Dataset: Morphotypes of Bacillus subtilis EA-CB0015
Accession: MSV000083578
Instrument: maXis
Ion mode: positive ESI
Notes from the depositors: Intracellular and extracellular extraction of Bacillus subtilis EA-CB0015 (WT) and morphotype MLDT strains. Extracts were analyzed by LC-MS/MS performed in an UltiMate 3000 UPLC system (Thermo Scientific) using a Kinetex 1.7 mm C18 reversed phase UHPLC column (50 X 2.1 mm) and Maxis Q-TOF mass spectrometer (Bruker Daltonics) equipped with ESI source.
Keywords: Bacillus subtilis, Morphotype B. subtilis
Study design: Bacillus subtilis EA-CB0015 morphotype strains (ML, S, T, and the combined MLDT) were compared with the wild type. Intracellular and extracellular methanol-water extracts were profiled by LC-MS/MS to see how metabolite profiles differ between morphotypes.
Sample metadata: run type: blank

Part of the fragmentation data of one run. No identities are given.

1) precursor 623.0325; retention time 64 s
trace: 329.958, 395.969, 559.024 | minor: 289.943, 331.954, 351.958, 413.976, 415.972, 457.983, 478.986, 541.008 | major: 393.971, 455.987, 475.995, 477.990, 558.018 | dominant: 540.006, 623.031

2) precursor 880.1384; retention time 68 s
trace: 622.028, 645.011 | minor: 260.118 | major: 644.010 | dominant: 259.116

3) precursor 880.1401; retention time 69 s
minor: 260.121, 645.016 | major: 644.016 | dominant: 259.115

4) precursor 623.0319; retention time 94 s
trace: 290.928, 333.949, 353.954, 478.989 | minor: 289.943, 331.954, 351.960, 413.976, 415.973, 455.987, 457.983, 541.009 | major: 393.970, 475.993, 477.989, 558.017 | dominant: 540.006, 623.032

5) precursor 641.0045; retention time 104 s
trace: 211.145, 233.044 | minor: 266.123, 307.994, 309.129, 537.948, 540.000, 561.993, 582.051, 601.942, 622.024, 641.001 | major: 603.022 | dominant: 602.017

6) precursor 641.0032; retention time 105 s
minor: 173.100, 211.114, 234.099, 240.132, 339.148, 369.000, 496.011, 519.988, 537.997, 539.987, 582.996, 600.354, 604.030, 622.037, 641.008 | major: 582.037, 603.031 | dominant: 602.017

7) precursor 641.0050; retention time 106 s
minor: 177.998, 244.090, 288.107, 314.178, 326.782, 344.114, 355.105, 381.131, 393.962, 415.002, 448.977, 459.974, 540.006, 547.991, 582.016, 622.025 | major: 603.020 | dominant: 602.028

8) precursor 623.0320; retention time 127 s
trace: 290.928, 373.962, 478.989, 559.021 | minor: 289.943, 331.954, 351.959, 413.975, 415.973, 457.983, 541.009 | major: 393.970, 455.988, 475.994, 477.990, 558.017 | dominant: 540.006, 623.032

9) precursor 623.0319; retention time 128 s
trace: 287.948, 329.960, 395.965 | minor: 289.944, 331.955, 351.961, 413.977, 415.971, 455.987, 457.981, 478.987, 541.011 | major: 393.971, 475.993, 477.990, 558.017 | dominant: 540.006, 623.032

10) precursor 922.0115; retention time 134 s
trace: 259.112, 293.125, 446.161, 495.116, 504.306, 571.990, 583.302, 613.800, 622.021, 641.275, 670.253, 682.098, 750.591, 754.259, 783.397, 789.999 | minor: 301.070 | dominant: 922.012

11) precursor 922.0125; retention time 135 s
trace: 136.062, 209.106, 237.113, 301.141, 302.079, 364.126, 453.959, 494.156, 501.157, 588.515, 599.007, 646.073, 677.977, 789.998, 792.036 | minor: 301.071 | dominant: 922.014

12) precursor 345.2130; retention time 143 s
minor: 110.077, 127.087, 141.101, 147.113, 186.122, 200.140, 211.108, 233.116, 244.167 | major: 169.097, 183.115, 187.110, 201.122, 212.094 | dominant: 152.073, 173.092, 198.077, 215.103

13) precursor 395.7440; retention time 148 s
minor: 98.063, 110.072, 126.057, 147.113, 167.121, 183.150, 227.155, 245.175, 266.151, 267.154, 326.208 | major: 129.107, 141.105, 211.145, 337.190 | dominant: 169.099, 229.158, 244.164

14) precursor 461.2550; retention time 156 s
minor: 110.073, 155.119, 181.095, 185.105, 199.111, 212.100, 213.121, 242.150, 243.131, 258.108, 314.141, 341.203, 424.219 | major: 129.069, 129.104, 215.138, 230.157 | dominant: 229.155

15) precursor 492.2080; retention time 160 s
minor: 110.071, 120.081, 156.076, 185.056, 186.127, 197.085, 202.082, 203.081, 211.151, 213.126, 226.155, 229.155, 230.080, 264.100, 268.092, 303.127 | major: 184.074 | dominant: 263.139

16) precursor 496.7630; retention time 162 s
minor: 129.104, 175.112, 184.151, 212.148, 215.136, 224.113, 226.154, 323.182, 324.130, 351.177, 381.148, 438.169, 464.259, 480.220 | major: 110.073, 211.144, 252.109 | dominant: 183.150

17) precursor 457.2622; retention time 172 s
minor: 167.095, 178.090, 183.113, 183.149, 184.157, 185.093, 201.124, 213.089, 213.123, 247.114, 255.162, 267.132, 344.165, 345.169, 360.197 | major: 230.163, 263.139 | dominant: 229.156

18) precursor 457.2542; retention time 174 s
minor: 112.089, 155.081, 166.095, 200.142, 211.145, 215.139, 245.120, 268.132, 309.171 | major: 129.103, 183.115, 201.122, 229.129, 263.134, 344.164, 360.198 | dominant: 229.156, 247.112

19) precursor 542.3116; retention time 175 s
major: 147.078, 154.087, 159.085, 169.132, 173.132, 197.165, 240.131, 272.164, 297.154, 315.169, 330.182, 382.249 | dominant: 143.118, 171.113, 228.133, 229.153, 311.170, 410.245

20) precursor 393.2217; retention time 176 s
minor: 120.084, 127.041, 129.108, 136.075, 180.102, 183.113, 197.131, 198.115, 231.165, 246.076, 274.185 | major: 216.122, 227.175, 273.190, 309.183 | dominant: 114.094, 128.109, 230.139

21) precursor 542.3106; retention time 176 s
minor: 144.123, 173.129 | major: 159.078, 169.132, 197.172, 212.138, 228.132, 229.155, 315.168, 329.187, 382.249, 400.251, 460.253 | dominant: 143.120, 171.115, 240.134, 311.173, 410.252

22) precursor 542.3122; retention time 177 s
minor: 159.079, 169.138, 172.112, 183.115, 197.165, 212.139, 225.162, 228.136, 240.134, 284.160, 297.162, 329.182, 382.243, 393.221 | major: 311.171, 410.245 | dominant: 143.119, 171.114

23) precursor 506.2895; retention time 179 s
minor: 98.063, 116.071, 126.058, 129.106, 167.114, 169.136, 194.098, 195.112, 214.129, 229.154, 265.158, 295.180, 311.171, 434.248 | major: 197.130, 407.229 | dominant: 213.123, 310.177

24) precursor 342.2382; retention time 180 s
minor: 110.075, 120.083, 129.105, 133.098, 137.076, 144.090, 180.078, 181.133, 183.151, 184.156, 195.149, 197.129, 201.124, 211.147, 215.128, 230.163, 286.143 | dominant: 229.155

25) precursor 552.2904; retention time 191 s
minor: 169.097, 216.108, 217.100, 263.110, 377.144, 432.247, 476.216 | major: 204.136, 235.111, 262.118, 320.161, 326.171, 530.301 | dominant: 120.083, 187.108, 215.103, 319.161, 529.296

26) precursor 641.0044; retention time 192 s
minor: 128.091, 145.046, 198.086, 215.141, 230.156, 302.137, 345.183, 357.063, 423.104, 460.243, 478.202, 484.257, 574.242, 581.998, 603.007, 638.341, 641.002 | dominant: 602.022

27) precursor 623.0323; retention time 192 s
trace: 290.928, 353.956, 395.968 | minor: 289.943, 331.952, 351.960, 413.977, 415.972, 455.988, 457.984, 478.991, 541.010 | major: 393.972, 475.993, 477.989, 558.018 | dominant: 540.006, 623.033

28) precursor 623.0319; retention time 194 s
trace: 373.962, 478.988 | minor: 289.943, 291.940, 331.954, 351.960, 353.956, 413.977, 415.972, 455.986, 457.983, 541.007 | major: 393.970, 475.993, 477.988, 558.017 | dominant: 540.006, 623.031

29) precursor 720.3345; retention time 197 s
minor: 125.072, 130.064, 145.059, 193.079, 214.080, 224.101, 232.098, 250.098, 398.175, 410.174, 428.192, 534.239, 646.308 | major: 256.146, 341.160, 512.211 | dominant: 284.138, 533.232

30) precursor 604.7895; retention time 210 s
trace: 169.101, 188.073, 206.115, 211.143, 213.172, 238.119, 255.110, 283.147, 396.214, 397.189, 455.214, 592.235 | minor: 205.098, 263.144, 303.151, 304.158, 512.219 | dominant: 302.150

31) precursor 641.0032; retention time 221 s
minor: 151.086, 274.074, 278.147, 302.114, 325.155, 333.006, 345.111, 399.157, 414.968, 455.978, 506.996, 562.016, 582.018, 602.958, 603.031, 622.029, 637.985 | dominant: 602.029

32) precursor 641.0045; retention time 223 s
minor: 150.056, 202.075, 302.123, 310.175, 382.944, 402.871, 415.996, 443.306, 485.868, 530.205, 540.030, 554.162, 601.960, 603.016, 618.967, 637.979, 641.005 | dominant: 602.024

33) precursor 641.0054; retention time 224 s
minor: 163.125, 223.097, 243.157, 261.057, 277.170, 341.179, 397.277, 477.986, 538.017, 540.010, 541.993, 556.523, 563.218, 603.028, 607.664, 622.040, 641.000 | dominant: 602.022

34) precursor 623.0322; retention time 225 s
minor: 287.947, 289.944, 290.927, 331.955, 351.960, 395.967, 413.977, 415.971, 455.986, 457.985, 478.989, 541.009 | major: 393.970, 475.994, 477.989, 558.018 | dominant: 540.006, 623.032

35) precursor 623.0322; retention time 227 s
trace: 290.929 | minor: 287.948, 289.944, 291.938, 331.953, 351.959, 395.966, 413.978, 415.974, 455.988, 457.982, 541.008 | major: 393.970, 475.993, 477.989, 558.016 | dominant: 540.006, 623.033

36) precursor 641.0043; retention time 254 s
minor: 133.061, 240.090, 287.952, 290.931, 338.986, 339.229, 393.961, 436.897, 478.787, 537.999, 540.004, 562.009, 601.962, 603.016, 619.973, 622.029, 637.969 | dominant: 602.026

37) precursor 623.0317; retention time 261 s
trace: 290.928, 478.987 | minor: 287.948, 289.943, 331.954, 351.960, 353.955, 413.975, 415.971, 457.982, 541.008 | major: 393.970, 455.988, 475.994, 477.990, 558.018 | dominant: 540.006, 623.032

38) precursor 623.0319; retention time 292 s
trace: 291.939, 352.948, 353.959 | minor: 289.944, 331.954, 351.959, 413.976, 415.972, 457.986, 478.984, 541.007 | major: 393.971, 455.987, 475.995, 477.990, 558.017 | dominant: 540.006, 623.032

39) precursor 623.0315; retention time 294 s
trace: 269.937, 329.958, 373.967 | minor: 289.944, 331.955, 351.959, 353.955, 413.976, 415.973, 455.988, 457.985, 541.008 | major: 393.970, 475.993, 477.989, 558.017 | dominant: 540.006, 623.033

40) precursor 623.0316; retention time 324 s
trace: 269.937 | minor: 289.940, 331.954, 333.949, 351.960, 373.962, 413.976, 415.973, 457.985, 478.986, 541.010 | major: 393.971, 455.987, 475.992, 477.988, 558.016 | dominant: 540.006, 623.032

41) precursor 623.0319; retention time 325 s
trace: 269.939, 290.929, 478.986 | minor: 289.944, 331.953, 351.960, 413.976, 415.972, 457.980, 541.008, 559.018 | major: 393.971, 455.987, 475.994, 477.989, 558.017 | dominant: 540.006, 623.033

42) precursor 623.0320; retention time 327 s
minor: 269.938, 289.942, 331.952, 351.960, 353.956, 373.963, 413.975, 415.971, 457.983, 478.986, 541.009 | major: 393.971, 455.988, 475.994, 477.989, 558.015 | dominant: 540.006, 623.031

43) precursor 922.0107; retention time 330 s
trace: 183.002, 196.867, 319.959, 331.134, 393.168, 413.471, 417.263, 545.977, 611.800, 622.993, 636.759, 671.859, 723.688, 789.979, 790.022, 839.963, 907.072 | dominant: 922.011

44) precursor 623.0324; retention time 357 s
minor: 289.943, 290.928, 291.939, 331.953, 351.960, 353.955, 413.977, 415.971, 457.983, 478.987, 541.009 | major: 393.971, 455.987, 475.992, 477.990, 558.017 | dominant: 540.005, 623.032

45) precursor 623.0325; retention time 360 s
trace: 353.955 | minor: 269.937, 289.943, 290.928, 329.954, 331.952, 351.958, 413.978, 415.973, 457.982, 541.008 | major: 393.970, 455.987, 475.994, 477.991, 558.017 | dominant: 540.006, 623.032

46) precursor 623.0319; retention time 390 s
trace: 391.972 | minor: 269.937, 289.942, 331.955, 351.959, 353.954, 395.966, 413.977, 415.972, 457.985, 541.009 | major: 393.971, 455.987, 475.994, 477.989, 558.017 | dominant: 540.006, 623.032

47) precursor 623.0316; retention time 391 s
trace: 125.993, 329.956, 457.984, 478.986 | minor: 289.945, 331.955, 351.959, 353.953, 413.973, 415.971, 541.008 | major: 393.971, 455.987, 475.992, 477.989, 558.015 | dominant: 540.005, 623.031

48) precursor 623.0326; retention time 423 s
minor: 289.943, 291.940, 331.954, 351.960, 353.957, 373.964, 413.975, 415.973, 457.981, 478.984, 541.007 | major: 393.971, 455.987, 475.994, 477.989, 558.016 | dominant: 540.007, 623.032

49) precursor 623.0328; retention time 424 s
minor: 269.939, 289.945, 290.927, 331.953, 351.959, 353.954, 395.966, 413.977, 415.973, 457.987, 541.008 | major: 393.971, 455.988, 475.995, 477.988, 558.017 | dominant: 540.006, 623.031

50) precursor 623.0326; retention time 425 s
minor: 287.945, 289.944, 331.954, 333.950, 351.961, 352.943, 353.956, 413.975, 415.972, 457.985, 541.010 | major: 393.970, 455.986, 475.994, 477.988, 558.017 | dominant: 540.006, 623.032

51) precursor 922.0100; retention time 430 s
trace: 209.182, 366.714, 444.993, 459.798, 519.008, 535.040, 565.194, 626.030 | minor: 205.081, 222.882, 230.105, 301.076, 519.257, 789.999 | dominant: 922.006

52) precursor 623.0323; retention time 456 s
minor: 274.933, 289.943, 290.927, 311.947, 331.954, 351.960, 373.961, 413.974, 415.972, 457.982, 541.010 | major: 393.970, 455.987, 475.994, 477.990, 558.018 | dominant: 540.006, 623.032

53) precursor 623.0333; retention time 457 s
minor: 289.943, 290.926, 331.954, 351.959, 352.945, 353.953, 373.963, 413.978, 415.972, 457.981, 541.011 | major: 393.969, 455.988, 475.994, 477.989, 558.016 | dominant: 540.006, 623.032

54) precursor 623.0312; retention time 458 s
minor: 289.942, 329.961, 331.952, 351.960, 353.959, 373.963, 413.975, 415.973, 457.982, 478.987, 541.007 | major: 393.970, 455.987, 475.993, 477.988, 558.017 | dominant: 540.005, 623.033

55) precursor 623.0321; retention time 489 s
trace: 353.958, 478.983 | minor: 287.949, 289.943, 291.940, 331.953, 351.959, 413.977, 415.974, 455.988, 457.981, 541.007 | major: 393.969, 475.995, 477.988, 558.016 | dominant: 540.004, 623.033

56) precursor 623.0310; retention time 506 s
minor: 279.114, 289.947, 331.956, 351.960, 413.980, 415.970, 453.123, 457.989, 509.184, 541.003 | major: 223.053, 393.969, 455.987, 475.993, 477.990, 558.017 | dominant: 540.007, 623.032

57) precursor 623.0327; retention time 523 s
trace: 269.938 | minor: 287.946, 289.944, 331.954, 333.948, 351.958, 353.956, 413.975, 415.973, 457.987, 541.010 | major: 393.969, 455.986, 475.995, 477.990, 558.020 | dominant: 540.006, 623.032

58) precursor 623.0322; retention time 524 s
trace: 290.930, 352.944 | minor: 289.943, 291.940, 329.957, 331.952, 351.961, 413.976, 415.971, 457.984, 541.008 | major: 393.971, 455.988, 475.995, 477.989, 558.016 | dominant: 540.006, 623.033

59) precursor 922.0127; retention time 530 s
trace: 239.073, 442.307 | minor: 190.907, 237.105, 237.148, 275.193, 283.157, 335.091, 342.768, 367.162, 395.179, 415.313, 437.205, 540.936, 608.640, 669.940, 790.001 | dominant: 922.014

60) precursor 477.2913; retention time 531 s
trace: 105.071, 125.051, 181.074, 255.230, 321.157, 393.831, 475.280 | minor: 147.116, 172.018, 177.010, 239.090, 251.038, 271.056, 310.108, 365.168 | major: 254.045, 309.105 | dominant: 253.043
